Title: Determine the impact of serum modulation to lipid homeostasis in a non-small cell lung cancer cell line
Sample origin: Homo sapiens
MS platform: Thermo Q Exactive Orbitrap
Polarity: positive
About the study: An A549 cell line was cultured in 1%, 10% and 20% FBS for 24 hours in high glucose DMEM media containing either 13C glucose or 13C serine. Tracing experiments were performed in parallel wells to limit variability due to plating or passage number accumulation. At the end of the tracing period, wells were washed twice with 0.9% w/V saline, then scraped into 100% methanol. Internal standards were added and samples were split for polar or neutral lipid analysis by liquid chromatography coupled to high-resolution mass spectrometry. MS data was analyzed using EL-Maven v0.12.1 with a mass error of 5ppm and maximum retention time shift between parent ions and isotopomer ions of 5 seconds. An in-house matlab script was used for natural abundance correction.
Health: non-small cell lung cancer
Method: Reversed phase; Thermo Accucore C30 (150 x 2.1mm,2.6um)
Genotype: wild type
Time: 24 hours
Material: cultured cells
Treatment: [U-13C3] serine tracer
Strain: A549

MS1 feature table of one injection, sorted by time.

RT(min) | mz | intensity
25.38 | 299.079 | 9.4e4
25.38 | 566.572 | 8.2e4
25.38 | 936.836 | 3.5e5
25.38 | 860.805 | 1.6e5
25.38 | 1389.217 | 1.4e5
25.39 | 332.331 | 1.1e5
25.40 | 551.503 | 3.1e5
25.40 | 986.896 | 2.0e5
25.40 | 394.196 | 1.3e5
25.40 | 1292.312 | 8.7e4
25.40 | 441.325 | 8.1e4
25.41 | 873.730 | 4.2e5
25.41 | 991.851 | 1.3e5
25.41 | 745.668 | 1.3e5
25.42 | 737.563 | 1.9e5
25.42 | 915.778 | 1.8e5
25.42 | 822.789 | 1.3e5
25.42 | 588.353 | 1.2e5
25.43 | 886.820 | 1.9e5
25.45 | 738.565 | 1.1e5
25.50 | 834.791 | 1.3e5
25.56 | 961.819 | 1.4e5
25.56 | 1037.848 | 8.6e4
25.57 | 944.864 | 3.3e5
25.57 | 770.681 | 2.8e5
25.57 | 763.578 | 2.2e5
25.57 | 371.358 | 9.1e4
25.58 | 491.374 | 8.2e4
25.61 | 867.820 | 2.8e5
25.61 | 697.589 | 9.3e4
25.61 | 685.435 | 8.3e4
25.62 | 692.634 | 3.9e5
25.64 | 1006.879 | 7.2e5
25.65 | 920.856 | 2.1e5
25.65 | 923.804 | 1.3e5
25.68 | 938.853 | 1.6e5
25.69 | 924.807 | 9.5e4
25.70 | 919.852 | 6.2e5
25.70 | 678.618 | 1.5e5
25.72 | 1008.893 | 5.6e5
25.72 | 897.788 | 1.6e5
25.72 | 589.554 | 1.1e5
25.72 | 240.232 | 8.4e4
25.73 | 867.778 | 2.0e5
25.75 | 912.838 | 4.0e5
25.75 | 268.263 | 8.6e4
25.76 | 886.822 | 1.1e5
25.76 | 982.879 | 5.8e5
25.76 | 970.879 | 1.3e5
25.78 | 675.677 | 8.1e4
25.80 | 563.541 | 3.2e5
25.80 | 652.602 | 2.5e5
25.80 | 1277.260 | 1.8e5
25.81 | 871.772 | 8.6e4
25.81 | 640.697 | 8.4e4
25.82 | 668.635 | 1.3e5
25.83 | 1270.215 | 5.6e5
25.83 | 841.762 | 3.5e5
25.83 | 980.863 | 2.6e5
25.83 | 1275.170 | 1.3e5
25.84 | 485.112 | 8.3e4
25.85 | 1268.126 | 1.9e5
25.85 | 661.532 | 8.1e4
25.86 | 981.866 | 1.8e5
25.86 | 996.895 | 8.1e4
25.88 | 1034.910 | 4.8e5
25.89 | 938.853 | 1.2e5
25.90 | 1289.187 | 5.7e5
25.90 | 1294.141 | 1.2e5
25.92 | 537.524 | 3.3e5
25.92 | 1315.201 | 3.1e5
25.92 | 687.546 | 1.4e5
25.93 | 815.746 | 2.5e5
25.93 | 694.650 | 2.2e5
25.93 | 1322.245 | 1.7e5
25.94 | 1348.261 | 2.8e5
25.96 | 963.834 | 2.3e5
25.96 | 720.607 | 1.1e5
25.96 | 728.712 | 1.0e5
25.96 | 1324.251 | 1.0e5
25.97 | 704.633 | 6.6e5
25.97 | 1341.216 | 9.8e4
25.98 | 1046.909 | 1.1e5
26.00 | 1296.230 | 1.6e5
26.00 | 1374.277 | 9.6e4
26.00 | 702.687 | 9.2e4
26.00 | 322.176 | 8.1e4
26.01 | 697.589 | 2.9e5
26.01 | 896.296 | 9.1e4
26.02 | 614.587 | 4.4e5
26.02 | 1237.155 | 8.8e4
26.03 | 1211.141 | 1.1e5
26.03 | 954.795 | 9.9e4
26.04 | 619.542 | 1.4e5
26.04 | 1020.893 | 9.1e4
26.04 | 401.075 | 8.3e4
26.04 | 746.623 | 8.1e4
26.05 | 937.819 | 5.6e5
26.05 | 1060.926 | 3.6e5
26.05 | 961.893 | 1.1e5
